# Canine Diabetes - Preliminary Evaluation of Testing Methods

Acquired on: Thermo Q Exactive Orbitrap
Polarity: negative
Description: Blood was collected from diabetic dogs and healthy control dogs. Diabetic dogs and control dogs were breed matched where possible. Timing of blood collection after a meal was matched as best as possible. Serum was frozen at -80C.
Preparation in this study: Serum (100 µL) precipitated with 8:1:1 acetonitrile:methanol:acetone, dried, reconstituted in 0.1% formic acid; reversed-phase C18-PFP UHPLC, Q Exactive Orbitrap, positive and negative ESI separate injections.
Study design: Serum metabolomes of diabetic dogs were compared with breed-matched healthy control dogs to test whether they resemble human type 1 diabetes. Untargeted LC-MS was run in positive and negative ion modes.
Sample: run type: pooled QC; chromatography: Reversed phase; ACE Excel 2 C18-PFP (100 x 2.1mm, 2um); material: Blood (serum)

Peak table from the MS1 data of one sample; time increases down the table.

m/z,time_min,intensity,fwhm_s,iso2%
143.0363,0.05,2.5e5,1,-
126.0312,0.05,2.3e5,1,-
148.0266,0.05,1.6e5,1,-
124.0153,0.05,1.4e5,1,-
126.9051,0.05,8.6e4,1,-
203.9376,0.05,2.3e5,1,-
120.0568,0.05,2.2e5,1,-
134.0474,0.05,1.9e5,1,-
90.0094,0.05,1.4e5,2,-
94.0044,0.05,1.1e5,1,-
197.0296,0.05,1.0e5,1,-
148.0517,0.06,2.5e5,1,-
149.9945,0.06,2.3e5,1,-
84.9508,0.06,1.8e5,1,-
132.0568,0.06,1.8e5,1,-
374.9065,0.06,1.3e5,1,-
159.0676,0.06,1.3e5,1,-
179.0570,0.06,1.2e5,1,-
171.0677,0.06,1.1e5,1,-
123.0565,0.06,1.1e5,1,-
308.9163,0.06,9.0e4,1,-
150.0671,0.06,8.5e4,1,-
186.0784,0.06,7.8e4,1,-
96.0201,0.06,7.3e4,1,-
173.0827,0.06,7.0e4,1,-
134.0725,0.06,6.7e4,1,-
198.0786,0.06,5.6e4,1,-
168.9895,0.06,5.3e4,1,-
101.9336,0.06,2.6e5,1,-
163.0626,0.06,2.4e5,1,-
99.9256,0.06,2.2e5,1,-
135.9711,0.06,2.2e5,1,-
194.9242,0.06,2.1e5,1,-
384.9352,0.06,1.9e5,1,-
148.9188,0.06,1.7e5,1,-
260.9161,0.06,1.7e5,1,-
141.9346,0.06,1.4e5,3,-
328.9038,0.06,1.4e5,1,-
252.9035,0.06,1.0e5,1,-
452.9229,0.06,8.1e4,1,-
310.8629,0.06,6.4e4,1,-
177.0782,0.06,5.8e4,2,-
262.9116,0.06,5.8e4,1,-
179.0196,0.06,5.1e4,1,-
175.9298,0.06,4.8e4,1,-
109.9860,0.07,2.6e5,1,-
310.9311,0.07,2.5e5,1,-
188.9332,0.07,2.4e5,1,-
102.9488,0.07,2.3e5,2,-
189.9310,0.07,2.0e5,1,-
240.9110,0.07,1.9e5,1,-
121.0296,0.07,1.7e5,1,-
128.9597,0.07,1.7e5,1,-
378.9184,0.07,1.4e5,1,-
140.9862,0.07,1.4e5,3,-
308.8639,0.07,1.4e5,1,-
143.9237,0.07,1.3e5,1,-
320.8876,0.07,1.3e5,1,-
177.8999,0.07,1.2e5,1,-
137.0243,0.07,1.2e5,1,-
150.9829,0.07,1.2e5,1,-
113.9808,0.07,1.1e5,2,-
102.9332,0.07,9.2e4,1,-
207.9311,0.07,8.8e4,2,-
154.9743,0.07,8.6e4,1,-
336.8587,0.07,8.3e4,1,-
133.9102,0.07,8.3e4,1,-
186.9314,0.07,8.1e4,1,-
145.9418,0.07,7.1e4,2,-
257.9189,0.07,6.9e4,1,-
299.9189,0.07,6.6e4,2,-
232.9145,0.07,6.6e4,10,-
156.9342,0.07,5.8e4,1,-
300.9028,0.07,5.8e4,1,-
231.9316,0.07,2.5e5,2,-
140.0466,0.07,2.4e5,1,-
123.0201,0.07,2.4e5,1,-
124.0278,0.07,2.2e5,1,-
164.9570,0.07,2.1e5,1,-
164.0467,0.07,1.9e5,1,-
95.0248,0.07,1.8e5,1,-
216.8535,0.07,1.6e5,1,-
121.0408,0.07,1.6e5,1,-
127.0513,0.07,1.6e5,1,-
150.0311,0.07,1.3e5,2,-
97.0404,0.07,1.2e5,1,-
184.9289,0.07,1.2e5,2,-
166.0622,0.07,1.1e5,1,-
96.0088,0.07,8.6e4,1,-
255.9160,0.07,8.5e4,1,-
128.0354,0.07,8.5e4,14,-
82.0294,0.07,8.1e4,1,-
140.9393,0.07,7.8e4,2,-
91.0298,0.07,7.6e4,1,-
185.9333,0.07,6.7e4,1,-
99.9488,0.07,5.5e4,2,-
196.8946,0.07,4.2e4,1,-
114.0196,0.07,1.7e5,24,-
112.0040,0.07,1.6e5,10,-
98.0245,0.07,1.5e5,1,-
155.9915,0.07,1.4e5,1,-
99.0197,0.07,1.4e5,5,-
157.0255,0.07,9.3e4,2,-
86.0243,0.07,8.1e4,3,-
139.0151,0.07,7.6e4,1,-
169.0255,0.07,7.4e4,1,-
231.9187,0.07,6.0e4,1,-
199.9811,0.08,1.1e5,2,-
344.8799,0.08,1.1e5,6,-
254.8845,0.08,7.3e4,3,-
171.9105,0.08,6.8e4,3,-
377.0052,0.08,5.4e4,2,-
246.9452,0.08,5.3e4,2,-
72.0085,0.08,4.4e4,4,-
322.8978,0.08,2.5e5,33,-
185.9130,0.08,1.5e5,3,-
111.9337,0.08,1.2e5,2,-
229.9158,0.08,7.8e4,5,-
227.9004,0.08,5.5e4,6,-
113.9293,0.08,4.6e4,2,-
178.8839,0.09,2.3e5,9,-
158.8467,0.09,5.5e4,5,-
180.8810,0.09,7.6e4,7,-
89.0755,0.09,4.0e4,1,-
164.8360,0.10,2.1e5,13,-
197.8079,0.10,1.7e5,10,-
205.8395,0.10,4.1e4,11,-
207.0508,0.10,3.8e4,9,-
149.0090,0.11,5.3e4,15,-
211.9810,0.11,4.9e4,14,-
186.0020,0.11,4.4e4,14,-
182.9877,0.11,3.5e4,12,-
148.9439,0.11,6.5e4,12,-
156.8952,0.11,3.9e4,10,-
100.9880,0.12,5.8e4,3,-
124.0040,0.12,4.6e4,11,-
146.9465,0.12,1.8e5,28,-
195.8109,0.12,1.3e5,10,-
257.8190,0.12,8.3e4,27,-
199.8050,0.12,7.4e4,8,-
136.9323,0.13,6.1e4,27,-
154.8984,0.13,4.7e4,6,-
115.9908,0.13,4.7e4,10,-
115.9989,0.14,6.5e4,27,-
127.9991,0.14,4.1e4,28,-
201.0150,0.15,4.0e4,14,-
138.0309,0.15,1.3e5,10,-
101.0243,0.16,5.8e4,34,-
137.9808,0.16,3.6e4,12,-
100.9879,0.16,7.3e4,4,-
97.0039,0.16,5.7e4,21,-
115.0148,0.16,5.1e4,35,-
88.8991,0.17,9.1e4,2,-
89.0749,0.17,8.4e4,2,-
255.8220,0.17,8.1e4,27,-
89.0769,0.18,5.6e4,2,-
101.0072,0.18,4.4e4,29,-
198.9362,0.19,1.8e5,34,-
202.9692,0.19,5.4e4,27,-
231.9552,0.19,5.1e4,14,-
189.9992,0.21,4.4e4,28,-
88.9008,0.21,5.5e4,1,-
99.0084,0.21,4.1e4,29,-
112.9990,0.23,2.6e5,109,-
132.9698,0.23,3.7e4,11,-
155.9439,0.24,3.6e4,12,-
92.9744,0.25,6.5e4,33,-
153.9467,0.26,5.5e4,18,-
92.0250,0.27,2.4e5,2,-
100.9879,0.27,7.8e4,5,-
100.9879,0.28,7.8e4,3,-
101.9750,0.29,3.8e4,23,-
89.0751,0.31,9.1e4,2,-
88.8990,0.31,7.1e4,1,-
178.9576,0.32,7.6e4,27,-
88.9013,0.32,3.5e4,3,-
92.0250,0.33,1.6e5,3,-
88.9664,0.33,1.5e5,2,-
89.0097,0.35,1.8e5,17,-
92.0066,0.35,1.5e5,19,-
290.9481,0.36,4.3e4,28,-
201.9686,0.36,1.2e5,30,-
92.0250,0.37,1.3e5,1,-
84.9903,0.37,1.7e5,34,-
128.9805,0.37,7.4e4,31,-
312.9424,0.39,2.5e5,29,-
100.9879,0.40,8.6e4,3,-
224.9626,0.42,6.0e4,30,-
96.9598,0.42,1.4e5,18,-
424.9200,0.43,4.6e4,28,-
92.0066,0.43,1.5e5,4,-
176.9359,0.44,6.3e4,33,-
117.9863,0.45,1.5e5,32,-
118.9873,0.45,4.9e4,29,-
92.0066,0.45,1.6e5,4,-
133.0142,0.47,1.5e5,27,-
246.9703,0.47,3.6e4,21,-
178.9833,0.48,1.9e5,27,-
134.9939,0.48,1.6e5,33,-
208.9468,0.48,4.5e4,28,-
89.0769,0.48,5.0e4,5,-
196.9205,0.48,8.0e4,30,-
172.9701,0.48,4.2e4,30,-
92.0250,0.49,9.0e4,12,-
186.9648,0.50,1.5e5,29,-
221.9406,0.51,7.4e4,33,-
268.9526,0.52,4.9e4,30,-
222.9356,0.53,1.1e5,32,-
132.9949,0.53,8.0e4,17,-
100.9879,0.54,9.2e4,8,-
152.9586,0.54,5.3e4,6,-
204.9794,0.55,1.0e5,25,-
270.9286,0.55,2.2e5,2,-
201.8019,0.55,1.2e5,2,-
125.8732,0.55,1.2e5,3,-
209.8336,0.55,1.0e5,2,-
127.8702,0.55,7.1e4,2,-
161.8498,0.55,5.9e4,2,-
212.9386,0.55,4.7e4,2,-
177.8447,0.55,4.2e4,2,-
312.8951,0.55,4.0e4,8,-
184.9436,0.55,3.7e4,3,-
232.9743,0.55,1.4e5,21,-
190.9413,0.55,1.3e5,2,-
225.0014,0.55,6.4e4,3,-
89.0753,0.55,6.3e4,1,-
193.8156,0.55,6.1e4,2,-
292.9311,0.55,5.2e4,2,-
248.9468,0.55,4.2e4,3,-
362.9341,0.55,3.9e4,2,-
196.9438,0.56,1.8e5,2,-
254.9397,0.56,1.8e5,3,-
92.0066,0.56,1.7e5,4,-
210.9619,0.56,1.7e5,2,-
164.9625,0.56,1.5e5,2,-
308.9248,0.56,1.5e5,2,-
264.9359,0.56,1.4e5,2,-
226.9445,0.56,1.2e5,2,-
294.9466,0.56,9.8e4,2,-
496.8856,0.56,9.7e4,2,-
236.9415,0.56,9.5e4,2,-
252.9964,0.56,9.0e4,3,-
246.9651,0.56,8.6e4,2,-
194.9282,0.56,7.7e4,2,-
426.8957,0.56,7.0e4,2,-
216.9545,0.56,6.5e4,2,-
306.9432,0.56,5.5e4,1,-
106.9928,0.56,5.5e4,2,-
196.9853,0.56,4.6e4,2,-
296.9476,0.56,3.8e4,2,-
179.8418,0.56,3.5e4,2,-
266.9526,0.56,1.7e5,2,-
166.9332,0.56,1.5e5,2,-
134.9880,0.56,1.3e5,2,-
218.9696,0.56,1.3e5,2,-
194.9896,0.56,1.1e5,2,-
140.9541,0.56,9.7e4,2,-
130.9558,0.56,8.1e4,3,-
334.9396,0.56,6.4e4,2,-
213.9573,0.56,5.8e4,2,-
163.8470,0.56,5.6e4,2,-
210.9228,0.56,5.6e4,2,-
192.9568,0.56,5.5e4,2,-
278.9797,0.56,5.3e4,3,-
122.9880,0.56,5.1e4,3,-
290.9155,0.56,4.9e4,2,-
272.9446,0.56,4.9e4,2,-
518.8664,0.56,4.5e4,2,-
338.9164,0.56,4.5e4,2,-
315.9060,0.56,3.6e4,1,-
332.9227,0.56,3.6e4,2,-
166.8331,0.56,3.5e4,2,-
222.9846,0.56,1.1e5,2,-
158.8467,0.56,6.2e4,3,-
210.9497,0.56,5.1e4,3,-
342.9130,0.56,3.9e4,2,-
376.8884,0.57,1.2e5,4,-
278.9015,0.57,4.4e4,3,-
332.8998,0.57,1.4e5,3,-
420.8786,0.57,9.8e4,3,-
217.8656,0.57,3.6e4,3,-
280.9407,0.58,2.2e5,4,-
252.9460,0.58,9.2e4,4,-
430.8406,0.58,4.9e4,2,-
215.8682,0.58,4.9e4,4,-
210.9139,0.58,3.9e4,5,-
264.9631,0.58,3.6e4,2,-
230.9555,0.58,1.3e5,4,-
432.8590,0.58,7.2e4,3,-
308.9328,0.58,6.3e4,3,-
378.8843,0.58,5.3e4,2,-
392.8282,0.58,4.3e4,2,-
184.8576,0.58,3.6e4,2,-
270.8982,0.59,2.2e5,3,-
334.9197,0.59,1.8e5,4,-
262.8697,0.59,1.7e5,3,-
340.8858,0.59,1.3e5,3,-
346.8879,0.59,1.2e5,3,-
240.8967,0.59,1.2e5,3,-
178.8651,0.59,1.1e5,3,-
154.9330,0.59,1.0e5,3,-
182.8596,0.59,8.3e4,3,-
222.8990,0.59,8.2e4,3,-
372.9011,0.59,8.2e4,3,-
270.8830,0.59,7.7e4,3,-
314.8725,0.59,7.0e4,3,-
226.9659,0.59,6.6e4,3,-
138.8698,0.59,6.6e4,3,-
286.9341,0.59,6.1e4,3,-
310.9174,0.59,4.6e4,3,-
440.8860,0.59,3.9e4,3,-
191.9310,0.59,3.6e4,3,-
288.9364,0.59,2.3e5,2,14
244.9035,0.59,1.9e5,3,-
269.8989,0.59,1.8e5,3,-
166.9243,0.59,1.6e5,3,-
200.9530,0.59,1.6e5,3,-
434.8698,0.59,1.5e5,2,-
180.8620,0.59,1.5e5,2,-
136.8717,0.59,1.3e5,3,-
208.9169,0.59,1.1e5,3,-
400.8388,0.59,9.8e4,2,-
450.8423,0.59,8.7e4,3,-
196.9070,0.59,8.3e4,3,-
148.9495,0.59,8.0e4,3,-
268.8977,0.59,6.5e4,2,-
294.8847,0.59,6.3e4,3,-
144.9445,0.59,6.3e4,3,-
386.8793,0.59,6.0e4,2,-
242.8932,0.59,5.8e4,3,-
352.9308,0.59,5.5e4,3,-
359.8786,0.59,5.4e4,3,-
264.8664,0.59,5.4e4,3,-
444.8304,0.59,4.8e4,2,-
500.7997,0.59,4.1e4,2,-
200.9198,0.59,4.0e4,3,-
330.8918,0.59,3.9e4,3,-
416.8132,0.59,3.7e4,1,-
92.0067,0.59,1.6e5,9,-
178.9490,0.59,1.3e5,3,-
524.8631,0.59,1.0e5,2,-
532.8126,0.59,7.5e4,2,-
390.8783,0.59,7.3e4,3,-
282.9365,0.59,7.0e4,2,-
470.8436,0.59,6.0e4,2,-
418.8297,0.59,5.7e4,2,-
228.9407,0.59,5.6e4,4,-
622.8061,0.59,5.3e4,3,-
330.9250,0.59,4.8e4,4,-
150.9469,0.59,4.6e4,2,-
244.9279,0.59,4.1e4,3,-
240.9277,0.60,2.4e5,4,-
320.8861,0.60,2.0e5,3,-
130.9836,0.60,1.1e5,3,-
403.8683,0.60,1.1e5,3,-
318.8706,0.60,9.3e4,3,-
286.9203,0.60,8.0e4,2,-
315.8891,0.60,7.3e4,3,-
198.9228,0.60,6.8e4,3,-
350.8900,0.60,6.1e4,3,-
516.8460,0.60,6.0e4,3,-
246.9579,0.60,5.6e4,3,-
156.9297,0.60,5.5e4,3,-
388.8744,0.60,5.2e4,2,-
198.9041,0.60,5.2e4,3,-
314.8888,0.60,4.9e4,3,-
370.8858,0.60,4.6e4,3,-
405.8715,0.60,4.3e4,3,-
231.8947,0.60,4.2e4,4,-
130.9656,0.60,4.1e4,3,-
244.8922,0.60,4.1e4,3,-
230.7661,0.60,3.8e4,1,-
207.9311,0.60,3.7e4,3,-
186.9174,0.60,3.5e4,3,-
222.9475,0.60,1.9e5,3,-
284.9175,0.60,1.0e5,4,-
313.8892,0.60,4.3e4,3,-
234.7614,0.60,4.0e4,1,-
384.8764,0.60,3.6e4,3,-
136.9323,0.61,8.0e4,3,-
88.8994,0.61,5.6e4,3,-
223.7981,0.61,5.5e4,2,-
232.7639,0.61,5.3e4,1,-
118.9658,0.61,4.2e4,4,-
221.8004,0.61,4.1e4,2,-
182.8964,0.61,3.6e4,4,-
418.9034,0.61,1.8e5,4,-
138.8602,0.61,6.5e4,3,-
252.9067,0.61,6.2e4,3,-
160.9178,0.61,9.8e4,4,-
260.8975,0.61,3.6e4,3,-
154.9743,0.62,9.9e4,5,-
89.0749,0.62,5.7e4,2,-
291.0510,0.62,3.7e4,1,-
164.8361,0.62,1.7e5,1,-
402.9286,0.62,1.6e5,1,-
312.9437,0.62,1.5e5,2,-
148.9547,0.62,9.9e4,5,-
328.9072,0.62,8.0e4,1,-
308.9149,0.62,4.0e4,3,-
